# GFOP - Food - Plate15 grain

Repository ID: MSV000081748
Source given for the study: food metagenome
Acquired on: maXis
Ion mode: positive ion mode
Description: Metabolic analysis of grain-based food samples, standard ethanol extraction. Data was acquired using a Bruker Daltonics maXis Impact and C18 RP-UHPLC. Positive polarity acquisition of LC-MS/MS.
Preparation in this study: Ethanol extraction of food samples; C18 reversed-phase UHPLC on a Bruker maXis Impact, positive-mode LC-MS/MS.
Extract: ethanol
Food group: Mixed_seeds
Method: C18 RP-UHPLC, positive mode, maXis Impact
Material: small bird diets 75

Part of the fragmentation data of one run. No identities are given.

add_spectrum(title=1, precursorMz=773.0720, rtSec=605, data={117.0907: 91, 157.1039: 29, 157.1217: 37, 175.1331: 78, 184.0733: 42, 186.1241: 29, 233.1750: 47, 389.2520: 75, 447.2937: 100, 505.3355: 95, 563.3781: 81, 621.4191: 70, 679.4622: 61, 737.5016: 41})

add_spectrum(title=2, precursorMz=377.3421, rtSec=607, data={85.1040: 5, 111.0424: 25, 377.3409: 100})

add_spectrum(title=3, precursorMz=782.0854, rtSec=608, data={117.0923: 3, 157.1035: 2, 175.1328: 4, 184.0735: 100, 185.0763: 3, 186.1228: 2, 233.1748: 2, 389.2512: 4, 447.2949: 5, 505.3344: 5, 563.3770: 5, 621.4212: 4, 679.4601: 3, 737.5075: 3})

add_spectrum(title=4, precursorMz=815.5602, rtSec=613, data={117.0906: 5, 157.1037: 3, 175.1327: 3, 184.0733: 6, 186.1236: 4, 389.2511: 5, 447.2941: 8, 505.3366: 7, 563.3768: 7, 621.4177: 7, 679.4619: 6, 737.5020: 4, 795.5425: 3, 815.5609: 100})

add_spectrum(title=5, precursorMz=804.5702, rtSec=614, data={108.0848: 32, 115.0752: 37, 117.0911: 97, 157.1214: 45, 175.1326: 100, 186.1239: 36, 233.1745: 56, 389.2512: 78, 447.2928: 85, 505.3345: 82, 563.3765: 69, 621.4174: 66, 679.4620: 56, 737.5042: 42})

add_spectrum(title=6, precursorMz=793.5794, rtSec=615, data={87.0443: 25, 99.0804: 30, 108.0857: 98, 115.0750: 52, 117.0907: 94, 137.1066: 48, 157.1215: 50, 166.1281: 26, 175.1329: 100, 184.0733: 23, 233.1747: 51, 291.2161: 15, 367.2691: 17, 425.3117: 12})

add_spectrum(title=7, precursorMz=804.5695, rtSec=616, data={108.0860: 28, 115.0753: 33, 117.0909: 100, 157.1217: 49, 175.1331: 94, 186.1241: 31, 233.1749: 60, 389.2515: 69, 447.2932: 88, 505.3356: 77, 563.3776: 68, 621.4189: 73, 679.4607: 57, 737.5027: 41})

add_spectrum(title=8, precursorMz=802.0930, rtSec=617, data={115.0753: 28, 117.0907: 100, 157.1216: 40, 175.1328: 77, 186.1240: 27, 233.1742: 42, 389.2514: 70, 447.2932: 91, 505.3351: 78, 563.3775: 73, 621.4185: 72, 679.4622: 55, 737.5037: 43, 795.5438: 32})

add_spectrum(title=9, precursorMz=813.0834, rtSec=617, data={117.0908: 82, 157.1037: 38, 175.1327: 77, 184.0731: 46, 186.1230: 54, 233.1752: 49, 389.2511: 86, 447.2935: 100, 505.3358: 98, 563.3783: 94, 621.4179: 98, 679.4622: 79, 737.5032: 61, 795.5439: 37})

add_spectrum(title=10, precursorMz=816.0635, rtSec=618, data={117.0909: 4, 157.1034: 3, 175.1329: 3, 186.1238: 4, 389.2520: 6, 447.2928: 7, 505.3354: 7, 563.3771: 8, 621.4189: 7, 622.4215: 2, 679.4601: 6, 737.5025: 5, 795.5423: 3, 816.0616: 100})

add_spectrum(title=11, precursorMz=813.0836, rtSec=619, data={117.0909: 64, 157.1039: 38, 175.1330: 54, 184.0737: 56, 186.1245: 50, 233.1749: 41, 389.2526: 77, 447.2925: 94, 505.3354: 100, 563.3786: 95, 621.4200: 90, 679.4607: 73, 737.5038: 52, 795.5468: 48})

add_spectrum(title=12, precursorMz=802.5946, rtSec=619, data={115.0758: 32, 117.0909: 100, 157.1045: 37, 157.1207: 42, 175.1330: 83, 233.1751: 48, 389.2514: 94, 447.2943: 99, 505.3355: 89, 563.3765: 86, 621.4207: 84, 679.4608: 63, 737.5070: 46, 795.5450: 33})

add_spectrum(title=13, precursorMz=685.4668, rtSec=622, data={685.3726: 4, 685.4644: 100})

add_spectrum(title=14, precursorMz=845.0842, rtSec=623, data={117.0915: 4, 157.1030: 3, 175.1318: 4, 186.1240: 5, 389.2499: 5, 447.2946: 8, 505.3378: 7, 506.3370: 3, 563.3774: 8, 621.4219: 6, 679.4620: 5, 737.5065: 4, 795.5458: 3, 845.0847: 100})

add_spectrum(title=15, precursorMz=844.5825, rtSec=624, data={117.0905: 4, 175.1329: 4, 186.1241: 4, 331.2098: 2, 389.2512: 5, 447.2937: 7, 505.3355: 7, 563.3753: 6, 621.4186: 6, 622.4265: 2, 679.4621: 6, 737.5017: 5, 795.5478: 4, 844.5822: 100})

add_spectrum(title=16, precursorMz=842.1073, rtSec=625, data={117.0907: 75, 157.1041: 38, 157.1216: 44, 175.1340: 67, 186.1235: 49, 233.1744: 47, 389.2523: 66, 447.2931: 91, 505.3360: 100, 563.3773: 93, 621.4176: 94, 679.4628: 68, 737.5019: 60, 795.5482: 48})

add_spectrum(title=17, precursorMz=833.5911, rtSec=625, data={115.0756: 28, 117.0910: 100, 157.1209: 46, 175.1328: 89, 186.1234: 35, 233.1746: 47, 389.2507: 70, 447.2939: 86, 505.3349: 73, 563.3777: 78, 621.4200: 76, 679.4627: 59, 737.5040: 53, 795.5462: 39})

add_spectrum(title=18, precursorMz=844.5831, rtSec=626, data={117.0908: 3, 157.1034: 3, 175.1328: 4, 186.1239: 4, 389.2508: 5, 447.2949: 6, 505.3356: 6, 563.3771: 6, 621.4181: 7, 679.4603: 6, 680.4620: 2, 737.5038: 4, 795.5455: 4, 844.5817: 100})

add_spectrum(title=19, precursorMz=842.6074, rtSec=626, data={117.0909: 59, 157.1039: 33, 157.1217: 38, 175.1321: 56, 186.1231: 57, 233.1752: 42, 389.2515: 66, 447.2942: 94, 505.3363: 100, 563.3779: 95, 621.4192: 90, 679.4617: 86, 737.5024: 63, 795.5469: 52})

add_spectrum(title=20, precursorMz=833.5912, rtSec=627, data={99.0804: 32, 117.0910: 100, 157.1218: 42, 175.1327: 80, 186.1239: 36, 233.1751: 54, 389.2516: 70, 447.2933: 87, 505.3356: 81, 563.3774: 79, 621.4194: 74, 679.4614: 70, 737.5024: 52, 795.5464: 35})

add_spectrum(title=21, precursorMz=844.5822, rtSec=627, data={117.0910: 3, 157.1033: 2, 175.1325: 3, 186.1240: 3, 389.2518: 5, 447.2947: 6, 505.3362: 6, 563.3765: 6, 621.4197: 6, 679.4614: 6, 680.4632: 2, 737.5033: 5, 795.5463: 3, 844.5824: 100})

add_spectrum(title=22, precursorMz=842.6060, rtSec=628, data={117.0910: 65, 157.1215: 35, 175.1329: 68, 186.1244: 45, 233.1744: 41, 389.2515: 65, 447.2946: 82, 505.3352: 94, 563.3776: 97, 621.4191: 100, 622.4222: 33, 679.4613: 89, 737.5042: 68, 795.5463: 55})

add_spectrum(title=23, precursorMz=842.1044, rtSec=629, data={117.0906: 76, 157.1032: 39, 157.1222: 39, 175.1328: 69, 186.1237: 49, 233.1749: 45, 389.2519: 73, 447.2932: 96, 505.3362: 98, 563.3770: 98, 621.4197: 100, 679.4612: 93, 737.5028: 71, 795.5430: 55})

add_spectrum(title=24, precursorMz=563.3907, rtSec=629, data={117.0907: 50, 175.1328: 29, 313.1984: 35, 331.2094: 37, 351.2267: 34, 371.2404: 35, 380.2471: 62, 389.2516: 95, 409.2671: 64, 438.2891: 51, 438.7908: 31, 447.2946: 100, 467.3103: 27, 505.3361: 90})

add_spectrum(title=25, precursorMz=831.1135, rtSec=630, data={117.0906: 100, 157.1041: 36, 157.1212: 42, 175.1325: 84, 186.1240: 45, 233.1743: 54, 389.2513: 77, 447.2928: 95, 505.3349: 91, 563.3769: 86, 621.4193: 78, 679.4612: 77, 737.5039: 63, 795.5450: 44})

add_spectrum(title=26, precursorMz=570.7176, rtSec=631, data={186.1248: 2, 313.1990: 3, 331.2092: 3, 351.2244: 2, 380.2469: 3, 389.2514: 6, 409.2662: 2, 438.2917: 2, 447.2924: 6, 448.2972: 2, 467.3104: 2, 505.3374: 5, 563.3697: 4, 570.7170: 100})

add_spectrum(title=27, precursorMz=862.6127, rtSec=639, data={115.0753: 31, 117.0908: 100, 157.1217: 48, 175.1326: 85, 186.1238: 34, 233.1746: 59, 389.2517: 53, 447.2931: 67, 505.3349: 65, 563.3763: 67, 621.4196: 64, 679.4611: 60, 737.5038: 50, 795.5446: 37})

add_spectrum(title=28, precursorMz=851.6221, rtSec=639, data={87.0441: 23, 99.0806: 26, 108.0855: 81, 115.0751: 40, 117.0908: 100, 137.1063: 37, 157.1221: 42, 166.1278: 25, 175.1325: 93, 204.1530: 11, 233.1745: 52, 291.2162: 16, 367.2684: 12, 425.3123: 15})

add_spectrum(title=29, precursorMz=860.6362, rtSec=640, data={115.0752: 34, 117.0907: 100, 157.1215: 46, 175.1328: 90, 186.1237: 35, 233.1746: 59, 389.2515: 64, 447.2933: 74, 505.3343: 74, 563.3773: 73, 621.4182: 72, 679.4595: 69, 737.5034: 60, 795.5453: 45})

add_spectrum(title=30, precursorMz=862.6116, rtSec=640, data={115.0749: 34, 117.0908: 100, 157.1217: 40, 175.1330: 86, 186.1236: 34, 233.1745: 53, 389.2512: 59, 447.2929: 73, 505.3354: 72, 563.3767: 65, 621.4193: 67, 679.4606: 64, 737.5027: 56, 795.5441: 39})

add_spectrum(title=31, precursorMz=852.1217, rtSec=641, data={87.0440: 24, 99.0801: 27, 108.0858: 93, 115.0753: 47, 117.0908: 99, 137.1063: 44, 157.1221: 46, 166.1277: 19, 175.1326: 100, 195.1482: 12, 233.1746: 54, 291.2168: 18, 367.2688: 14, 425.3108: 11})

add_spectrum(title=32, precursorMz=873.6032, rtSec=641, data={117.0907: 4, 157.1038: 3, 175.1324: 4, 186.1239: 4, 389.2515: 5, 447.2932: 7, 505.3345: 7, 563.3765: 7, 621.4191: 8, 679.4599: 7, 737.5024: 6, 795.5443: 5, 853.5867: 3, 873.6022: 100})

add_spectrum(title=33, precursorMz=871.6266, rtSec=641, data={117.0904: 66, 157.1207: 36, 175.1331: 61, 186.1239: 48, 233.1748: 41, 389.2514: 64, 447.2932: 74, 505.3350: 81, 563.3768: 87, 621.4195: 100, 679.4617: 88, 737.5030: 75, 795.5447: 60, 853.5872: 40})

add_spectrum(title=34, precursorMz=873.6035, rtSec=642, data={117.0907: 4, 175.1329: 3, 186.1240: 3, 389.2513: 5, 447.2940: 6, 505.3352: 7, 563.3769: 7, 621.4194: 8, 679.4603: 7, 737.5034: 6, 738.5051: 3, 795.5448: 5, 853.5895: 3, 873.6031: 100})

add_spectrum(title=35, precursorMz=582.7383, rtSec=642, data={117.0908: 50, 175.1342: 34, 313.1978: 29, 331.2089: 26, 371.2403: 32, 380.2464: 52, 389.2514: 86, 409.2664: 65, 409.7688: 31, 438.2898: 55, 447.2931: 100, 467.3092: 42, 505.3354: 78, 563.3780: 48})

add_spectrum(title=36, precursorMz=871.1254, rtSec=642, data={117.0907: 64, 157.1043: 38, 157.1206: 37, 175.1327: 63, 186.1240: 51, 233.1753: 44, 389.2515: 57, 447.2928: 77, 505.3349: 82, 563.3779: 88, 621.4184: 100, 679.4622: 89, 737.5035: 77, 795.5468: 58})

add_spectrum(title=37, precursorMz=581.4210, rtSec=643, data={117.0900: 41, 175.1329: 36, 313.1971: 33, 331.2093: 33, 351.2249: 39, 371.2397: 35, 380.2465: 50, 389.2517: 82, 409.2663: 56, 438.2882: 64, 447.2924: 100, 467.3104: 36, 505.3355: 73, 563.3772: 52})

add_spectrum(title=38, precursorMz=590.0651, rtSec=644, data={117.0898: 3, 175.1315: 3, 313.2733: 3, 331.2084: 2, 371.2390: 2, 380.2499: 2, 389.2507: 5, 409.2678: 2, 438.2853: 3, 447.2943: 6, 467.3078: 2, 505.3350: 6, 563.3753: 6, 590.0651: 100})

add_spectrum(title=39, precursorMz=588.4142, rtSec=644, data={117.0906: 32, 175.1334: 35, 331.2066: 34, 380.2455: 46, 389.2492: 64, 409.2670: 46, 438.2866: 44, 447.2934: 100, 448.2966: 31, 467.3081: 39, 496.3318: 35, 505.3393: 90, 558.0166: 36, 563.3752: 85})

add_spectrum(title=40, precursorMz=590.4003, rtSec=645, data={117.0906: 3, 175.1336: 2, 313.2754: 2, 331.2085: 2, 380.2424: 2, 389.2522: 5, 409.2671: 3, 438.2884: 3, 447.2954: 7, 467.3090: 3, 467.8111: 3, 505.3331: 5, 563.3806: 5, 590.3997: 100})

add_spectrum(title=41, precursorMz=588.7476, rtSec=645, data={117.0897: 50, 175.1326: 44, 313.2014: 36, 380.2478: 67, 389.2516: 90, 409.2647: 37, 438.2890: 41, 447.2947: 96, 448.3007: 46, 467.3094: 29, 505.3352: 84, 558.0186: 48, 563.3799: 100, 564.3813: 29})

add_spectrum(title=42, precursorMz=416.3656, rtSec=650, data={122.0730: 3, 123.0805: 3, 135.0798: 2, 149.0941: 1, 150.0672: 25, 151.0752: 100, 152.0802: 13, 163.0752: 2, 164.0832: 3, 177.0904: 4, 191.1064: 18, 192.1097: 3, 205.1214: 2, 416.3655: 31})

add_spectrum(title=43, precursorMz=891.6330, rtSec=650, data={115.0752: 33, 117.0906: 100, 157.1220: 52, 175.1325: 86, 186.1239: 41, 233.1742: 55, 389.2516: 55, 447.2930: 71, 505.3351: 70, 563.3753: 60, 621.4188: 65, 679.4616: 62, 737.5022: 53, 795.5448: 49})

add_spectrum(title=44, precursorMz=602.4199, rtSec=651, data={117.0907: 49, 175.1322: 39, 313.1972: 28, 371.2395: 29, 380.2461: 56, 389.2505: 82, 409.2664: 61, 409.7679: 31, 438.2872: 63, 447.2929: 100, 467.3097: 45, 496.3309: 36, 505.3350: 68, 563.3760: 55})

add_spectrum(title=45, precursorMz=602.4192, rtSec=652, data={117.0908: 50, 175.1324: 37, 313.2000: 34, 351.2249: 32, 380.2450: 52, 389.2504: 82, 409.2668: 70, 438.2892: 63, 438.7893: 33, 447.2932: 100, 467.3083: 51, 496.3307: 35, 505.3345: 75, 563.3768: 59})

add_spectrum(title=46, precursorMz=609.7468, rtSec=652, data={117.0909: 2, 331.2082: 2, 380.2460: 3, 389.2515: 4, 409.2664: 4, 409.7708: 2, 438.2871: 4, 447.2932: 6, 467.3081: 3, 496.3315: 2, 505.3351: 5, 506.3397: 2, 563.3766: 4, 609.7472: 100})

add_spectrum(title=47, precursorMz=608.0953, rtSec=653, data={117.0906: 46, 313.1980: 36, 331.2090: 39, 380.2459: 56, 389.2511: 100, 409.2675: 72, 438.2878: 66, 438.7904: 35, 447.2936: 99, 448.2954: 34, 467.3095: 57, 496.3294: 41, 505.3354: 94, 563.3764: 97})

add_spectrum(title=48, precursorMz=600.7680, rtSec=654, data={117.0909: 46, 175.1325: 39, 313.1990: 28, 380.2456: 51, 389.2525: 75, 409.2673: 63, 409.7689: 31, 438.2875: 62, 438.7895: 34, 447.2932: 100, 467.3096: 46, 496.3288: 29, 505.3349: 69, 563.3774: 51})

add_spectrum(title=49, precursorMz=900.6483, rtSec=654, data={117.0909: 62, 157.1210: 37, 175.1329: 63, 186.1235: 55, 233.1746: 46, 389.2520: 58, 447.2935: 72, 505.3352: 82, 563.3772: 87, 621.4194: 100, 679.4608: 89, 737.5034: 83, 795.5452: 68, 853.5885: 47})

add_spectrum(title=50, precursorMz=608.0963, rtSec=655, data={117.0908: 38, 313.1980: 27, 380.2458: 40, 389.2518: 77, 409.2669: 53, 438.2879: 43, 438.7899: 26, 447.2939: 100, 467.3092: 49, 467.8120: 25, 496.3285: 29, 505.3363: 80, 563.3776: 73, 564.3821: 25})

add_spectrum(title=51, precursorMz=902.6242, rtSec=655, data={117.0908: 3, 175.1330: 3, 186.1240: 3, 389.2514: 4, 447.2939: 5, 505.3351: 6, 563.3779: 7, 621.4186: 7, 679.4607: 7, 737.5023: 6, 738.5070: 2, 795.5452: 5, 853.5862: 3, 902.6240: 100})

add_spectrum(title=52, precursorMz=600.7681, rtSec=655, data={117.0907: 47, 175.1328: 32, 331.2092: 31, 351.2243: 30, 380.2461: 53, 389.2512: 88, 409.2674: 67, 438.2883: 65, 438.7906: 32, 447.2937: 100, 467.3074: 51, 496.3275: 32, 505.3350: 72, 563.3768: 55})

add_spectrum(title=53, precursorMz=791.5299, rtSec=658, data={184.0734: 8, 185.0766: 1, 313.2769: 2, 314.2791: 1, 337.2740: 2, 338.2772: 1, 339.2839: 1, 511.2858: 6, 512.2919: 2, 535.2883: 11, 536.2914: 3, 615.4965: 3, 789.5535: 4, 791.5292: 100})

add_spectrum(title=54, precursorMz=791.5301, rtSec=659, data={157.1213: 4, 184.0726: 39, 185.0775: 7, 337.2765: 6, 338.2780: 3, 339.2901: 9, 511.2868: 7, 535.2878: 11, 601.5286: 5, 615.5003: 4, 619.5239: 3, 788.6059: 4, 789.5510: 6, 791.5283: 100})

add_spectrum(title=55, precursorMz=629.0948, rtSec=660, data={117.0917: 4, 313.1974: 4, 371.2413: 4, 380.2439: 4, 389.2506: 9, 409.2655: 5, 438.2882: 7, 447.2948: 7, 467.3111: 6, 496.3308: 5, 505.3355: 7, 563.3803: 7, 621.4197: 6, 629.0940: 100})

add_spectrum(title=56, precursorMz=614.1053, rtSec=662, data={87.0442: 40, 99.0803: 21, 108.0858: 100, 115.0753: 45, 117.0911: 83, 137.1064: 47, 157.1218: 47, 166.1283: 39, 175.1330: 81, 233.1741: 50, 389.2487: 38, 447.2952: 44, 505.3362: 55, 563.3777: 47})

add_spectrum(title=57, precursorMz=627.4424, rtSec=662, data={117.0904: 40, 175.1319: 29, 380.2451: 29, 389.2500: 53, 409.2680: 40, 409.7710: 24, 438.2878: 43, 447.2932: 68, 467.3080: 38, 505.3323: 53, 563.3776: 53, 621.4210: 55, 622.4258: 28, 624.0358: 100})

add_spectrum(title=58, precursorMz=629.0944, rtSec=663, data={117.0904: 3, 313.1978: 2, 380.2442: 4, 389.2505: 6, 409.2668: 5, 438.2861: 6, 447.2927: 7, 467.3099: 4, 496.3286: 3, 505.3361: 7, 563.3776: 6, 621.4205: 7, 622.4249: 3, 629.0942: 100})

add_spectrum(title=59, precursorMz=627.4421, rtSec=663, data={117.0911: 43, 313.1998: 37, 380.2460: 62, 389.2515: 84, 409.2667: 66, 438.2891: 69, 438.7898: 43, 447.2933: 98, 467.3095: 58, 496.3288: 43, 505.3352: 96, 563.3801: 76, 621.4193: 100, 624.0327: 60})

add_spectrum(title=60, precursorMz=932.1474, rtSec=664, data={117.0914: 4, 175.1328: 3, 186.1240: 3, 389.2510: 4, 447.2942: 5, 505.3342: 6, 563.3776: 7, 621.4173: 8, 679.4611: 7, 737.5031: 7, 795.5461: 6, 853.5864: 4, 929.6691: 3, 932.1465: 100})

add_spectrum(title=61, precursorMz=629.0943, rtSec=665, data={117.0913: 3, 313.1998: 2, 380.2460: 4, 389.2511: 6, 409.2674: 4, 438.2889: 4, 447.2948: 7, 467.3096: 4, 467.8126: 3, 496.3304: 4, 505.3353: 6, 563.3770: 6, 621.4200: 6, 629.0944: 100})

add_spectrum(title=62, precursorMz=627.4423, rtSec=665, data={117.0907: 42, 175.1329: 34, 380.2463: 53, 389.2518: 76, 409.2686: 58, 409.7687: 34, 438.2882: 63, 447.2938: 100, 467.3088: 68, 496.3315: 47, 505.3348: 89, 563.3773: 80, 621.4199: 88, 624.0344: 42})

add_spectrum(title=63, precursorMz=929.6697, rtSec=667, data={117.0909: 70, 175.1331: 69, 186.1242: 50, 233.1743: 43, 389.2521: 53, 447.2941: 66, 505.3361: 80, 563.3780: 84, 621.4200: 93, 679.4621: 100, 737.5035: 86, 795.5453: 74, 853.5884: 55, 929.6706: 46})

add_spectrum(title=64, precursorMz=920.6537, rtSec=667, data={117.0908: 100, 157.1207: 54, 175.1327: 99, 186.1241: 48, 233.1747: 58, 389.2518: 58, 447.2934: 74, 505.3355: 65, 563.3777: 68, 621.4201: 67, 679.4609: 74, 737.5034: 61, 795.5437: 58, 853.5856: 43})

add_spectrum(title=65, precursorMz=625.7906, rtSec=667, data={117.0910: 23, 380.2460: 31, 389.2504: 49, 409.2674: 39, 438.2868: 45, 438.7901: 23, 447.2934: 59, 467.3077: 39, 496.3310: 23, 505.3357: 52, 563.3766: 47, 621.4192: 53, 622.0293: 61, 623.0321: 100})

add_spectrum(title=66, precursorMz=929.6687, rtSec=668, data={117.0909: 71, 175.1328: 64, 186.1234: 46, 389.2513: 52, 447.2932: 68, 505.3359: 75, 563.3769: 87, 621.4188: 94, 679.4611: 100, 737.5036: 97, 738.5050: 41, 795.5431: 79, 853.5854: 55, 911.6274: 40})

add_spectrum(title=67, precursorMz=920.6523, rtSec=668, data={117.0908: 100, 157.1215: 51, 175.1327: 97, 186.1240: 55, 233.1743: 55, 389.2509: 61, 447.2940: 72, 505.3352: 66, 563.3773: 70, 621.4185: 73, 679.4605: 75, 737.5033: 64, 795.5452: 60, 853.5851: 41})

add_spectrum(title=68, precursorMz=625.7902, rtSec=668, data={380.2458: 27, 389.2514: 38, 409.2666: 35, 438.2876: 35, 438.7909: 20, 447.2936: 50, 467.3096: 31, 496.3295: 21, 505.3359: 46, 563.3760: 38, 621.4189: 44, 622.0287: 59, 623.0328: 100, 624.0345: 20})

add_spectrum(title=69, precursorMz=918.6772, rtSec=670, data={117.0908: 98, 157.1219: 57, 175.1329: 100, 186.1242: 59, 233.1743: 68, 389.2509: 66, 447.2933: 80, 505.3346: 70, 563.3778: 73, 621.4190: 83, 679.4595: 75, 737.5023: 76, 795.5441: 69, 853.5876: 49})

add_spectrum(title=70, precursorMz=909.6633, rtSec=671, data={87.0449: 24, 99.0798: 25, 108.0855: 98, 115.0752: 54, 117.0908: 100, 118.0942: 11, 137.1064: 46, 157.1220: 39, 166.1276: 23, 175.1333: 98, 233.1745: 54, 291.2142: 18, 307.2645: 13, 425.3120: 15})

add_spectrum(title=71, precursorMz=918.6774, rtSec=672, data={117.0908: 100, 157.1037: 42, 157.1215: 62, 175.1327: 93, 186.1234: 42, 233.1754: 59, 389.2518: 64, 447.2931: 60, 505.3363: 68, 563.3786: 69, 621.4183: 74, 679.4611: 80, 737.5048: 70, 795.5462: 51})

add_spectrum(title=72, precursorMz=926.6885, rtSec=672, data={117.0907: 73, 157.1058: 41, 157.1210: 52, 175.1331: 64, 186.1241: 51, 389.2516: 50, 447.2932: 72, 505.3351: 73, 563.3773: 73, 621.4183: 100, 679.4606: 92, 737.5041: 82, 795.5455: 70, 853.5887: 51})

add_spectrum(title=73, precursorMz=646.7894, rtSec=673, data={117.0901: 59, 351.2245: 39, 380.2477: 60, 389.2502: 59, 409.2663: 56, 438.2860: 54, 447.2894: 75, 467.3095: 48, 467.8110: 41, 496.3317: 38, 505.3350: 100, 563.3759: 67, 621.4214: 79, 622.4203: 42})

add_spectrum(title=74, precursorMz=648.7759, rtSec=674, data={117.0909: 6, 342.2192: 4, 380.2480: 6, 389.2523: 9, 409.2647: 10, 409.7689: 5, 438.2878: 10, 447.2919: 9, 467.3090: 9, 496.3312: 7, 505.3353: 8, 563.3748: 8, 621.4182: 9, 648.7766: 100})

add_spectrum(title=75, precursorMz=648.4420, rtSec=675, data={117.0910: 3, 351.2270: 3, 380.2461: 5, 389.2524: 6, 409.2662: 5, 438.2889: 6, 447.2941: 8, 467.3102: 5, 496.3309: 4, 505.3361: 6, 525.3496: 3, 563.3774: 6, 621.4191: 6, 648.4413: 100})

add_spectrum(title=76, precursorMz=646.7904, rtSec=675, data={117.0908: 45, 175.1332: 37, 380.2473: 63, 380.7478: 36, 389.2514: 71, 409.2695: 75, 438.2874: 81, 447.2936: 100, 467.3086: 77, 467.8091: 40, 496.3323: 51, 505.3345: 98, 563.3751: 72, 621.4185: 87})

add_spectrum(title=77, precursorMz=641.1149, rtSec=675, data={117.0904: 60, 175.1325: 50, 313.1968: 39, 380.2452: 54, 389.2517: 96, 409.2663: 88, 438.2880: 93, 438.7894: 41, 447.2928: 100, 467.3095: 76, 496.3277: 46, 505.3351: 81, 563.3775: 71, 621.4182: 55})

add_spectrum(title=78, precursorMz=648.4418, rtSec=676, data={117.0911: 3, 380.2458: 4, 389.2517: 5, 409.2673: 5, 438.2885: 5, 447.2934: 6, 467.3100: 5, 467.8116: 2, 496.3304: 4, 505.3346: 6, 525.3511: 3, 563.3774: 5, 621.4190: 5, 648.4426: 100})

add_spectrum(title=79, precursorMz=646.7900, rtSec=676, data={117.0913: 45, 371.2414: 35, 380.2476: 52, 389.2519: 94, 409.2684: 69, 438.2883: 76, 438.7898: 40, 447.2943: 100, 467.3094: 66, 496.3309: 51, 505.3359: 89, 525.3508: 38, 563.3784: 84, 621.4193: 88})

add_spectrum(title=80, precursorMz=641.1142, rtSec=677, data={117.0910: 60, 175.1323: 41, 380.2470: 68, 389.2521: 76, 409.2675: 80, 438.2893: 79, 447.2943: 100, 467.3103: 74, 467.8111: 39, 496.3314: 52, 505.3360: 85, 525.3506: 44, 563.3788: 58, 621.4189: 54})

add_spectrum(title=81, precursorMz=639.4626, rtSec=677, data={117.0908: 47, 175.1335: 36, 380.2460: 62, 389.2510: 77, 409.2676: 78, 409.7696: 37, 438.2882: 79, 438.7900: 36, 447.2935: 100, 467.3096: 75, 496.3300: 39, 505.3372: 64, 563.3777: 46, 621.4189: 40})

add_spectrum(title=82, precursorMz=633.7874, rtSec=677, data={87.0446: 36, 99.0799: 35, 108.0852: 100, 115.0746: 35, 117.0910: 72, 137.1066: 46, 157.1219: 35, 166.1265: 35, 175.1328: 57, 233.1729: 36, 389.2526: 36, 447.2938: 47, 505.3352: 47, 563.3776: 42})

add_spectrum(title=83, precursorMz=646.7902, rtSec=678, data={117.0914: 37, 175.1329: 35, 380.2468: 55, 389.2522: 70, 409.2678: 70, 438.2885: 73, 438.7894: 37, 447.2937: 100, 467.3103: 67, 467.8104: 39, 496.3315: 52, 505.3365: 86, 563.3773: 71, 621.4187: 87})

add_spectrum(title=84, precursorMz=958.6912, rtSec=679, data={117.0908: 74, 175.1329: 73, 186.1238: 48, 233.1747: 50, 447.2924: 59, 505.3348: 71, 563.3775: 76, 621.4191: 92, 679.4607: 100, 737.5046: 90, 795.5443: 84, 853.5854: 59, 911.6293: 46, 958.6905: 63})

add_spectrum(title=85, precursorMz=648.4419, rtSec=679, data={117.0909: 2, 380.2461: 3, 389.2519: 4, 409.2669: 4, 438.2883: 4, 438.7909: 2, 447.2931: 5, 467.3086: 4, 496.3308: 3, 505.3359: 4, 525.3511: 2, 563.3781: 4, 621.4189: 5, 648.4420: 100})

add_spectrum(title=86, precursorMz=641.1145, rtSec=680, data={117.0911: 52, 175.1328: 47, 351.2251: 35, 380.2463: 57, 389.2512: 88, 409.2668: 80, 438.2886: 78, 438.7905: 44, 447.2932: 100, 467.3087: 71, 496.3288: 54, 505.3354: 82, 563.3773: 68, 621.4185: 68})

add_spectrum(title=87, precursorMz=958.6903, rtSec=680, data={117.0908: 62, 157.1221: 46, 175.1330: 57, 186.1235: 48, 389.2534: 47, 447.2939: 68, 505.3355: 65, 563.3779: 79, 621.4185: 88, 679.4611: 100, 737.5038: 90, 795.5450: 81, 853.5865: 52, 958.6899: 61})

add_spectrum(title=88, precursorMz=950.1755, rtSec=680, data={117.0913: 100, 157.1219: 55, 175.1326: 93, 186.1238: 44, 233.1746: 62, 389.2519: 56, 447.2927: 60, 505.3358: 61, 563.3768: 60, 621.4185: 64, 679.4606: 60, 737.5035: 59, 795.5462: 50, 853.5837: 42})

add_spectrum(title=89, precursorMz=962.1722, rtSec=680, data={117.0904: 2, 186.1240: 2, 447.2936: 3, 505.3357: 3, 563.3774: 3, 621.4186: 4, 679.4614: 5, 737.5036: 4, 738.5059: 2, 795.5455: 3, 853.5858: 2, 958.6917: 3, 960.6659: 100, 962.1713: 23})

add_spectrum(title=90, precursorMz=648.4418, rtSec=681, data={117.0907: 2, 380.2466: 3, 389.2518: 4, 409.2672: 3, 438.2885: 4, 438.7910: 2, 447.2938: 5, 467.3091: 3, 496.3304: 3, 505.3349: 4, 525.3510: 2, 563.3779: 4, 621.4196: 4, 648.4418: 100})

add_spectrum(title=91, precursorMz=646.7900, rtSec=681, data={117.0910: 45, 380.2472: 50, 389.2516: 79, 409.2665: 76, 438.2882: 88, 438.7893: 34, 447.2939: 100, 467.3091: 69, 467.8111: 38, 496.3301: 56, 505.3358: 90, 525.3519: 42, 563.3785: 85, 621.4199: 99})
